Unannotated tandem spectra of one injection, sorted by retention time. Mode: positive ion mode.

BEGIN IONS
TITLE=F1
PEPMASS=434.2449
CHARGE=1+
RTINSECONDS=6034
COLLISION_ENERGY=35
295.187 13
297.205 13
310.185 64
321.143 100
322.160 22
323.196 25
324.238 14
335.250 10
336.222 16
337.233 82
338.248 9
349.190 38
377.314 10
380.211 42
391.279 11
404.322 11
417.321 18
419.314 14
END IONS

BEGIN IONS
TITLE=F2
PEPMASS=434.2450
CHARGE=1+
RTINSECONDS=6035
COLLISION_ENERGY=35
295.233 12
297.166 12
310.298 78
321.178 100
322.192 18
323.178 23
324.185 17
335.254 8
336.228 17
337.233 81
338.179 12
349.193 36
363.281 8
377.290 10
380.277 41
404.376 16
417.361 16
419.424 16
END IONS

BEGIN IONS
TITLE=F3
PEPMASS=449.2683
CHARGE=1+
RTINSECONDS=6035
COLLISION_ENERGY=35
233.132 34
261.088 25
299.170 100
300.248 25
311.210 25
337.268 38
351.283 27
365.304 19
393.392 56
394.439 26
403.325 29
418.385 32
419.344 52
421.366 45
431.326 56
432.314 25
434.372 39
435.401 27
END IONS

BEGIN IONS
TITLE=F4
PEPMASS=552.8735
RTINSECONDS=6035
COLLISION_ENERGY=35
283.202 28
339.243 17
340.315 15
381.703 14
393.435 14
424.314 15
450.688 18
485.512 41
492.265 13
493.349 22
496.229 32
498.495 15
504.337 13
507.538 24
509.486 18
534.458 100
535.388 46
537.755 14
END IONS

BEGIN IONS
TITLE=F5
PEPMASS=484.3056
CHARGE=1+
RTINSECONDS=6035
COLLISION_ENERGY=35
245.196 17
317.237 53
329.334 56
359.228 23
369.272 71
371.384 18
386.406 39
387.314 40
428.359 18
429.469 47
439.446 24
441.473 21
443.543 39
449.306 19
453.360 26
457.408 41
466.390 46
467.404 100
END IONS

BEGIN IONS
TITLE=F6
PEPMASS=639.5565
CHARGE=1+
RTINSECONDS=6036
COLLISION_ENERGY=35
249.301 7
353.240 5
369.355 21
371.294 31
385.075 6
389.380 34
406.952 23
535.417 5
551.262 5
579.444 17
581.444 7
589.508 6
594.890 7
607.470 8
611.684 31
620.694 18
621.467 100
622.594 5
END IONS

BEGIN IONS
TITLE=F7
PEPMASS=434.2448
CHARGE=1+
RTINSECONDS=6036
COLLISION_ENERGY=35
295.194 12
297.264 12
310.214 75
321.167 100
322.149 20
323.223 24
324.219 12
335.219 9
336.253 17
337.241 74
338.268 8
349.216 35
377.189 11
380.280 40
391.257 11
404.344 13
417.366 14
419.337 13
END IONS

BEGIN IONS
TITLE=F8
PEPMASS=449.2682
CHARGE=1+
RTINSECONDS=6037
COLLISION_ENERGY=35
233.185 36
261.081 29
271.221 21
299.183 100
300.239 22
311.249 26
337.237 47
351.259 31
365.364 20
393.245 54
394.306 22
403.362 28
418.388 43
419.339 56
421.378 38
431.389 59
432.334 24
434.392 35
END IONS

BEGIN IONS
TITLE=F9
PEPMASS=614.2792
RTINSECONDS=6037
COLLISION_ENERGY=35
282.902 9
367.288 9
411.295 10
441.283 9
445.386 9
481.504 8
485.539 8
525.501 9
529.499 9
553.454 11
555.241 11
556.454 14
567.967 12
569.004 8
577.461 17
595.578 100
596.551 47
597.618 14
END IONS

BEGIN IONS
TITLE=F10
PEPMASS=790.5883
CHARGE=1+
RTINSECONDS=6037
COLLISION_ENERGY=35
312.015 21
479.304 36
507.410 22
545.493 27
551.092 22
566.184 26
580.417 39
591.462 47
616.321 33
645.613 22
689.565 44
701.258 26
729.668 22
731.760 23
743.841 26
771.753 49
773.013 100
773.703 34
END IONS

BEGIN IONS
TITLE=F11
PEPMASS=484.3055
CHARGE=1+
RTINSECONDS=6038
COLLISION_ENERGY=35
317.205 47
329.382 45
331.296 20
357.274 22
359.406 18
369.345 49
373.353 17
385.695 16
386.380 36
387.378 36
428.393 18
429.529 50
439.418 22
443.472 17
453.376 26
457.498 39
466.485 26
467.381 100
END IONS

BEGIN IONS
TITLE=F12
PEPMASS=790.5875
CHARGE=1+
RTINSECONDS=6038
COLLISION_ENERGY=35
249.123 34
280.324 17
455.695 18
517.315 17
520.794 27
591.382 100
615.681 30
623.407 22
658.145 22
688.901 20
690.666 19
713.559 41
714.895 17
731.711 21
733.075 26
771.930 34
773.136 91
773.806 32
END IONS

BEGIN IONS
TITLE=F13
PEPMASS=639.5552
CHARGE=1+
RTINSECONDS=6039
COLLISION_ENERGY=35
369.274 9
371.341 15
389.226 25
406.698 10
407.501 6
535.321 18
552.327 9
579.341 29
593.330 4
595.439 11
603.521 6
611.725 18
620.884 34
621.528 100
END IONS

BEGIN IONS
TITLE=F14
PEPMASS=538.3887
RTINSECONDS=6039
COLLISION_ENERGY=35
263.183 6
277.310 6
281.316 100
325.318 4
479.569 5
480.457 6
481.497 4
492.404 9
493.572 5
509.447 8
511.589 6
519.499 10
520.456 32
521.559 13
END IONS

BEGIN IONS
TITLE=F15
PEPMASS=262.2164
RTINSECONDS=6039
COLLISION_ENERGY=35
81.014 6
95.020 9
109.007 13
109.961 9
123.076 5
124.105 6
134.094 8
136.083 6
150.157 8
164.051 5
206.168 12
219.145 5
220.205 57
233.086 10
234.196 100
244.213 27
END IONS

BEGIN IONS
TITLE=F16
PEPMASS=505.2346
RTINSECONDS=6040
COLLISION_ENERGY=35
365.859 21
407.212 13
417.332 21
421.417 23
431.439 13
444.535 21
445.727 26
446.485 16
447.342 58
449.394 31
461.428 22
462.160 20
471.330 15
473.385 16
476.519 20
486.420 100
487.478 88
488.997 24
END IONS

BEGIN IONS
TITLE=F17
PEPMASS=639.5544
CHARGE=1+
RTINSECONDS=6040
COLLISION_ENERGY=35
369.318 4
371.214 12
389.301 20
406.801 11
535.438 14
552.315 10
579.389 26
595.489 11
611.628 16
621.363 100
END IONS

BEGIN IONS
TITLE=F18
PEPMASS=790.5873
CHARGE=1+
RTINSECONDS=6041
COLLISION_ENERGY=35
575.650 28
591.397 81
592.790 31
607.602 29
652.243 29
658.687 37
664.461 28
688.325 32
689.339 45
692.150 26
702.667 36
715.818 45
744.749 30
746.147 29
772.753 100
773.651 63
781.009 41
783.107 71
END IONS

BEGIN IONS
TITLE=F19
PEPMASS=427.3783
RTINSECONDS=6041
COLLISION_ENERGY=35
139.119 5
185.092 100
202.994 30
283.196 5
293.171 8
297.193 16
315.000 54
339.084 5
367.221 7
369.295 5
381.289 12
391.371 5
399.487 5
408.462 13
409.298 46
410.395 8
411.204 5
END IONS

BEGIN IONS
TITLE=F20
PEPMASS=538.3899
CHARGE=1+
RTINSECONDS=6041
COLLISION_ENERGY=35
286.327 13
318.337 22
360.326 35
366.104 12
369.268 13
391.408 20
407.379 15
424.466 15
449.406 13
474.522 16
478.290 28
481.456 20
492.539 29
503.444 17
510.444 21
519.548 69
520.575 100
521.414 26
END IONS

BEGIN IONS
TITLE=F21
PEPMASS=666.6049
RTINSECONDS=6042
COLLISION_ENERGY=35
378.264 10
406.791 33
414.356 14
434.849 13
482.541 10
549.974 11
554.216 11
563.900 11
583.296 11
585.543 15
587.527 18
606.450 14
610.612 31
620.393 14
621.307 17
638.819 13
648.525 100
649.758 40
END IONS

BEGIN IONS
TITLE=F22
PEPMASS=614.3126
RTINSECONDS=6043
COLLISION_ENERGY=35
271.279 12
292.970 16
307.367 11
383.281 11
415.315 46
484.401 11
519.423 17
539.177 12
553.513 20
555.477 29
563.448 11
567.682 32
568.502 15
570.043 11
578.523 13
595.527 100
596.538 50
597.493 53
END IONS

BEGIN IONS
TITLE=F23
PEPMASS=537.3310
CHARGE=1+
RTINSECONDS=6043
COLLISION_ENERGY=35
238.092 15
281.289 18
298.939 21
359.920 23
391.281 28
407.499 15
436.456 12
449.268 16
477.459 30
479.435 46
481.339 14
502.373 14
508.798 11
515.690 15
518.584 49
519.510 88
520.413 100
528.139 20
END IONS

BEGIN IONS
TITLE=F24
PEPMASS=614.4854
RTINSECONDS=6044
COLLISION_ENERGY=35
309.126 7
360.922 5
397.450 5
409.466 7
415.368 100
417.071 11
445.271 5
483.257 5
521.401 5
553.353 6
567.682 16
568.679 11
577.378 6
586.566 12
587.675 5
595.403 22
596.443 47
597.333 41
END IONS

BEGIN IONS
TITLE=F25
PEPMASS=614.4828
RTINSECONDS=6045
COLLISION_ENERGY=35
327.341 8
415.368 100
431.446 8
513.698 9
517.810 11
555.315 8
557.455 14
567.668 38
568.684 16
569.750 20
570.630 10
577.181 11
582.477 11
585.648 8
586.692 10
595.617 52
596.636 70
597.553 52
END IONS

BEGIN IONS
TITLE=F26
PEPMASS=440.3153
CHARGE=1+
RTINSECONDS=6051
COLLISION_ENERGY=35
225.227 5
333.255 7
355.322 5
373.320 37
391.312 64
409.315 100
422.390 4
END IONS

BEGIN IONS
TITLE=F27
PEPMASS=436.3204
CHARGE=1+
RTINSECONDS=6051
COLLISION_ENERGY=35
391.337 100
END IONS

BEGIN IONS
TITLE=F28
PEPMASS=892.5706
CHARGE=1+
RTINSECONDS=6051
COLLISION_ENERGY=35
463.262 11
505.554 15
525.500 16
659.400 11
693.730 11
704.000 24
718.659 15
719.560 12
784.751 11
801.691 18
829.735 13
831.734 14
833.738 28
847.765 17
855.660 13
857.705 10
873.926 100
875.115 13
END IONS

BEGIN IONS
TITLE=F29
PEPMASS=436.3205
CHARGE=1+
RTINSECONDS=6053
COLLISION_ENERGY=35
391.291 100
END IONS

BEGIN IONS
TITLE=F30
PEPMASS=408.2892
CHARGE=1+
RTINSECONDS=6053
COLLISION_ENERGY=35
133.175 4
309.317 4
348.424 4
349.321 6
350.356 9
352.274 6
371.652 5
377.304 22
380.071 5
389.396 22
390.417 100
391.314 45
393.326 5
END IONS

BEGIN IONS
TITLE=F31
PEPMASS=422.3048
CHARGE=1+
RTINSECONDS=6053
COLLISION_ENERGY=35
391.279 100
END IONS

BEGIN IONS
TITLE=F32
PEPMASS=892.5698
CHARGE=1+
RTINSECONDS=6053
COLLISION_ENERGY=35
511.682 32
561.807 25
569.226 28
601.280 31
619.614 46
634.503 23
703.734 24
731.449 29
770.022 24
776.189 56
792.040 31
817.954 24
835.548 39
845.840 26
846.821 23
849.883 38
873.798 100
874.844 72
END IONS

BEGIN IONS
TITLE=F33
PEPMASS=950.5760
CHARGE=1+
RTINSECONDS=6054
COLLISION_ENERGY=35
496.924 21
529.392 37
612.428 24
631.675 21
649.727 22
673.388 29
705.840 37
708.881 35
821.339 23
833.925 35
889.778 21
891.159 40
903.139 26
913.865 46
921.620 45
931.762 100
932.838 45
933.988 48
END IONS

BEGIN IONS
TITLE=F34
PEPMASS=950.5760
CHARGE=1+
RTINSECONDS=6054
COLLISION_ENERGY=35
323.030 18
431.415 50
447.297 24
455.501 20
489.409 25
543.494 20
619.794 23
669.314 19
669.980 18
673.901 18
741.307 30
860.890 18
891.357 25
907.956 26
932.938 57
933.965 39
935.417 27
936.031 100
END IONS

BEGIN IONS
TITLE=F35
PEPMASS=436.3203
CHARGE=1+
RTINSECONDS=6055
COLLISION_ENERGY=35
391.293 100
END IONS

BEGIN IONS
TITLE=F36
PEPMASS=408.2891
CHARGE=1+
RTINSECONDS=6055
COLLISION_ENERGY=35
377.064 7
389.337 8
391.324 100
END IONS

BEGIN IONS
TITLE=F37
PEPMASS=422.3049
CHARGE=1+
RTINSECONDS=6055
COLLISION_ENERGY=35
391.347 100
END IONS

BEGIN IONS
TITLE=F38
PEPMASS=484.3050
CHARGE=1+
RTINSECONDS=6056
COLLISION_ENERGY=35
424.346 4
425.471 5
441.523 4
455.411 4
466.367 100
467.440 9
END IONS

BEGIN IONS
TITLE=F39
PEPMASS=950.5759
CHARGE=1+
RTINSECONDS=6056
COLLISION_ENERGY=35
397.326 21
420.022 23
441.469 26
480.796 35
543.628 25
618.786 37
626.759 29
635.525 29
671.581 29
737.133 30
739.746 36
803.624 45
818.788 25
835.437 22
887.595 21
931.753 100
932.961 57
933.854 41
END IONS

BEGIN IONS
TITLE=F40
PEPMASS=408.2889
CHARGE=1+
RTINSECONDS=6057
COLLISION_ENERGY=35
391.292 100
END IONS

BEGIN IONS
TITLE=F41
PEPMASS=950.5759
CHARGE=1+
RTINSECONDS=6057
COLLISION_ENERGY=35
431.335 46
449.215 33
467.477 26
608.627 29
621.629 29
701.168 39
735.846 26
738.573 27
776.043 29
783.530 31
890.632 29
894.741 42
906.190 44
915.740 25
932.736 100
933.932 75
934.976 38
936.056 83
END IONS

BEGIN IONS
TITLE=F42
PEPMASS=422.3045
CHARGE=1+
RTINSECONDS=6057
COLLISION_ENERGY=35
391.293 100
END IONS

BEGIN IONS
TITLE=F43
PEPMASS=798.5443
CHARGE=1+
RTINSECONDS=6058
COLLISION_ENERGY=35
411.454 79
455.428 28
486.884 23
531.493 27
541.157 27
575.743 23
598.614 20
625.600 31
635.795 18
641.049 45
653.923 65
683.618 21
738.034 23
746.868 25
753.776 33
765.846 42
779.956 100
781.821 37
END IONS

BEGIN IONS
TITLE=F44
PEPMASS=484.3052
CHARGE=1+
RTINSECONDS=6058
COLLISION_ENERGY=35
465.491 33
466.368 100
467.353 7
END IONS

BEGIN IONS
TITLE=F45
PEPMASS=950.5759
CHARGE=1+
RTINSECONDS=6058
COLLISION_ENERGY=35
347.200 11
368.362 15
451.493 12
483.546 15
628.644 16
629.824 12
635.819 14
647.334 13
666.195 25
768.111 11
890.451 19
891.777 20
913.806 17
921.776 13
931.816 100
932.941 30
933.911 15
936.755 16
END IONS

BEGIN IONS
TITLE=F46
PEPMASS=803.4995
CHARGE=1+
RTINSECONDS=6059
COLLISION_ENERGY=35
298.171 4
373.057 5
411.394 8
413.417 100
462.466 6
659.558 5
661.221 7
694.550 4
715.073 9
743.262 4
745.815 6
746.618 4
759.680 4
785.659 26
786.639 4
END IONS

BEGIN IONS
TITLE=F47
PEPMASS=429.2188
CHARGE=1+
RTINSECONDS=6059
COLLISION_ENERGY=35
138.960 26
162.918 20
185.193 100
185.954 38
273.051 19
298.083 17
299.106 22
315.038 60
316.120 73
325.693 20
336.240 21
358.737 59
368.310 19
382.339 24
387.670 22
393.320 23
397.410 23
410.852 72
END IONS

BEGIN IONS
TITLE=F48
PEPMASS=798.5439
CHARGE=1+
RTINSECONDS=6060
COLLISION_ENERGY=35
318.097 29
344.355 46
411.314 92
428.705 35
494.454 22
545.528 26
565.474 37
615.602 21
626.747 20
642.580 22
681.617 21
721.990 24
738.531 51
739.629 34
756.028 22
762.241 22
779.809 77
780.662 100
END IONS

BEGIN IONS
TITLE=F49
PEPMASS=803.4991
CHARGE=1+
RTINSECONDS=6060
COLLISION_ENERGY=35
267.307 5
413.444 100
429.318 5
509.277 5
551.163 6
607.066 5
611.681 8
715.192 7
735.110 9
743.778 17
757.317 7
758.923 6
772.473 4
785.496 15
786.701 15
END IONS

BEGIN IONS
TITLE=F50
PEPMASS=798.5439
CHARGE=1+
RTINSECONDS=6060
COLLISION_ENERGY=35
257.316 17
423.233 23
513.422 14
544.918 14
558.641 18
615.985 26
617.836 18
669.705 20
672.568 17
734.593 14
738.313 22
741.452 14
743.523 100
755.511 14
763.762 14
780.789 34
781.810 77
784.492 25
END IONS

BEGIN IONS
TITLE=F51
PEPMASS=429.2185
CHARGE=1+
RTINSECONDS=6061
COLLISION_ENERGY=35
185.012 81
186.094 19
203.948 13
220.763 11
297.319 28
300.277 20
308.978 10
315.142 36
316.177 77
323.340 11
341.060 43
358.689 18
382.326 14
384.196 22
396.432 14
401.311 12
410.730 100
413.284 14
END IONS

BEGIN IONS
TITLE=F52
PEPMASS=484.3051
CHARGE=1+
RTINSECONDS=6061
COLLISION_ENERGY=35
275.232 10
276.208 4
284.290 5
409.346 4
441.461 7
465.417 24
466.288 100
467.387 11
END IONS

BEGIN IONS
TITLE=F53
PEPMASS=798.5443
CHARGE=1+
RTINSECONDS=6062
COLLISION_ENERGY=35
352.339 23
356.071 37
545.417 42
558.431 24
577.838 40
585.588 25
625.683 46
737.531 29
743.862 25
750.723 46
751.951 21
753.551 20
754.329 25
779.789 27
780.820 100
781.659 24
782.753 65
794.425 22
END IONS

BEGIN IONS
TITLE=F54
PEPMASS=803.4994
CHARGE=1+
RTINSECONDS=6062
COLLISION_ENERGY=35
413.438 100
442.981 12
545.488 16
551.554 14
569.311 10
593.562 9
597.731 9
645.874 11
647.499 11
657.799 19
677.712 11
688.393 10
746.661 17
747.897 12
755.952 12
757.483 17
785.686 76
786.361 9
END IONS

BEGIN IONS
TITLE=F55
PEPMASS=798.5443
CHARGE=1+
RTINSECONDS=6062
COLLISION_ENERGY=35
426.209 27
504.090 39
578.961 34
579.562 18
627.765 22
687.476 42
691.490 17
701.715 17
702.701 19
711.914 38
738.173 18
743.554 84
755.284 65
756.150 42
763.436 25
781.018 47
781.772 100
783.666 20
END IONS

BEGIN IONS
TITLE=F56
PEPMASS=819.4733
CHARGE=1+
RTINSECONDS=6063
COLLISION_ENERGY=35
444.426 24
446.360 31
511.326 26
551.533 40
572.648 22
573.592 26
601.973 23
604.411 20
621.551 28
645.989 34
685.938 21
715.518 40
731.729 32
773.472 30
774.720 26
787.862 27
800.762 81
801.766 100
END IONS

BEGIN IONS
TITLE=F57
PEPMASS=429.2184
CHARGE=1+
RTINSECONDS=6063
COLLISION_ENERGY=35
168.907 9
185.164 36
186.134 35
204.014 21
224.834 11
258.307 7
277.243 15
297.692 8
315.222 21
316.079 17
323.302 11
327.232 8
335.384 10
341.030 11
382.332 13
397.286 11
410.391 9
411.412 100
END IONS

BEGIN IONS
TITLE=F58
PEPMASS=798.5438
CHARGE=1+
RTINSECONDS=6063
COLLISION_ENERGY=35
519.492 11
581.493 15
589.125 18
595.506 21
656.118 10
711.976 11
738.748 11
739.816 16
743.337 25
752.132 19
753.677 16
755.552 35
757.796 11
761.840 12
763.740 19
771.670 14
781.237 100
782.200 32
END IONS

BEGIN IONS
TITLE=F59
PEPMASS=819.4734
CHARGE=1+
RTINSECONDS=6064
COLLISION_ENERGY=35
313.351 20
421.986 9
503.484 11
551.232 11
590.833 21
617.614 11
618.516 10
642.660 9
688.226 17
689.838 10
705.486 13
733.710 14
735.614 9
742.288 19
773.506 18
786.712 10
800.975 100
801.833 51
END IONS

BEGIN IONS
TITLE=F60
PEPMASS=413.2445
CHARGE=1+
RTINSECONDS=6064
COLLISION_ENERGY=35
281.277 28
305.351 24
311.045 6
319.379 11
321.270 25
329.175 7
343.275 67
344.274 8
371.311 22
373.426 56
377.391 7
383.328 100
384.363 18
385.330 92
386.224 9
394.316 8
395.427 20
411.403 29
END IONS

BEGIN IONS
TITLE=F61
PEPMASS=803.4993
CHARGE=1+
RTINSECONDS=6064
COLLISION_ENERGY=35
413.427 35
414.413 22
430.500 10
503.404 17
542.278 11
591.585 12
648.264 9
689.505 12
711.735 10
732.108 11
743.913 16
757.858 14
772.091 9
772.852 11
783.137 18
786.035 61
786.972 100
787.830 32
END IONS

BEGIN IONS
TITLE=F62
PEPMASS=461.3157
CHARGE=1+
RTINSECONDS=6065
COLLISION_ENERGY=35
193.034 8
207.106 6
391.347 100
403.486 5
442.407 7
443.349 15
END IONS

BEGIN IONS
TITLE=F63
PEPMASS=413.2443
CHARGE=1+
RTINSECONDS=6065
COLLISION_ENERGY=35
281.351 18
305.327 23
319.214 22
320.298 9
321.244 40
343.333 85
344.427 9
353.352 9
355.220 7
371.165 27
373.363 100
382.767 18
383.422 91
384.456 23
385.266 64
386.458 8
395.221 27
411.358 38
END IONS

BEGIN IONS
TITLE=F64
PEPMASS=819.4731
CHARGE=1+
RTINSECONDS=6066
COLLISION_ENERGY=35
287.300 11
475.344 8
483.490 9
496.311 9
507.834 8
647.574 15
704.180 10
720.555 9
728.907 8
738.744 13
743.145 9
758.906 21
769.859 17
772.056 8
783.052 13
800.902 100
801.797 40
802.411 12
END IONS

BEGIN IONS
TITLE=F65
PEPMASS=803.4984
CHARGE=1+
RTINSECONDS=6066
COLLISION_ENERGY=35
413.435 41
491.466 17
494.511 13
523.220 20
549.278 11
550.902 18
566.320 16
576.673 18
629.395 11
654.743 13
701.442 14
710.753 35
727.667 15
744.721 13
759.654 18
772.214 23
786.261 100
787.120 38
END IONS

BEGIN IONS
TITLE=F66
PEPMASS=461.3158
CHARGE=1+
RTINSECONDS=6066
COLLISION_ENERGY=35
193.103 11
207.130 6
208.992 4
391.267 100
403.407 6
425.371 5
442.486 11
443.497 23
END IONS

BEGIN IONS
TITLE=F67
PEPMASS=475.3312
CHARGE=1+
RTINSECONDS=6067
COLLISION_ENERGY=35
321.339 18
325.326 48
326.301 19
374.323 15
391.183 21
415.399 26
417.426 37
429.469 48
431.386 16
432.357 20
434.455 18
439.439 13
443.155 25
447.374 19
456.501 24
457.388 100
458.389 28
460.496 14
END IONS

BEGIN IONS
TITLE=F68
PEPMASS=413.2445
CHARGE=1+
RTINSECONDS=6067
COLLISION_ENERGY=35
252.957 12
281.289 21
305.280 32
319.222 17
321.151 29
339.170 19
343.336 67
369.307 9
370.747 13
371.456 20
372.416 12
373.393 64
383.364 100
384.247 16
385.269 95
386.237 9
394.401 56
411.281 38
END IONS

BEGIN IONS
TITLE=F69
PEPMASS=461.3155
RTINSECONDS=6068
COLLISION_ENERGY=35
192.926 17
206.982 15
255.013 5
391.382 100
401.382 5
403.251 8
425.337 7
442.389 17
443.383 40
END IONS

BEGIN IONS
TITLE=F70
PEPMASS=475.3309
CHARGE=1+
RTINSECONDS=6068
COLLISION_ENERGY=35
321.378 18
325.273 37
326.268 21
345.175 38
347.430 14
350.256 25
383.202 14
393.335 17
401.296 21
415.352 19
417.476 18
433.106 15
443.375 24
447.442 38
456.444 36
457.465 100
458.365 14
459.325 14
END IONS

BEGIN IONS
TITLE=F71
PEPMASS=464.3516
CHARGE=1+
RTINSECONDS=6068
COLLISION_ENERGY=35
195.024 12
209.127 7
337.332 6
388.405 5
391.336 100
393.367 15
394.282 5
403.280 11
405.349 25
406.405 7
418.299 6
419.346 5
420.335 7
429.293 6
433.281 6
445.414 71
446.424 58
447.547 7
END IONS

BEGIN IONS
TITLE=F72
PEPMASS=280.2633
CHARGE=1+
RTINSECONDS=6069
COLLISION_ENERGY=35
165.156 4
170.111 5
245.200 60
263.269 100
265.094 5
END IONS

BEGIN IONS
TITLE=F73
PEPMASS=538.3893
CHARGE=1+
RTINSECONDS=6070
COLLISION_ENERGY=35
312.165 17
332.261 14
334.067 19
383.034 19
424.917 13
450.528 14
465.397 17
477.375 17
478.249 14
479.492 14
480.554 16
492.404 13
501.749 16
509.392 14
510.334 14
519.659 65
520.495 100
521.430 20
END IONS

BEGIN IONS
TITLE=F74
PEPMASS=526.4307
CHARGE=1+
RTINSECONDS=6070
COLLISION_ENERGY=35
272.087 18
300.270 13
314.321 12
327.294 61
370.412 32
398.317 15
412.402 45
421.157 16
427.295 22
428.215 25
454.120 12
470.534 31
483.555 13
490.553 12
498.509 100
499.378 13
508.520 90
509.553 19
END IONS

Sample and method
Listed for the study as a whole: Petroselinum crispum, blank sample
Acquired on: LTQ-FT (Thermo Fisher Scientific)
Run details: treatment: cultivation shelf grown; tissue: root; organism: Petroselinum crispum; cultivar: Paramount
Title: LC-MS analysis of parsley
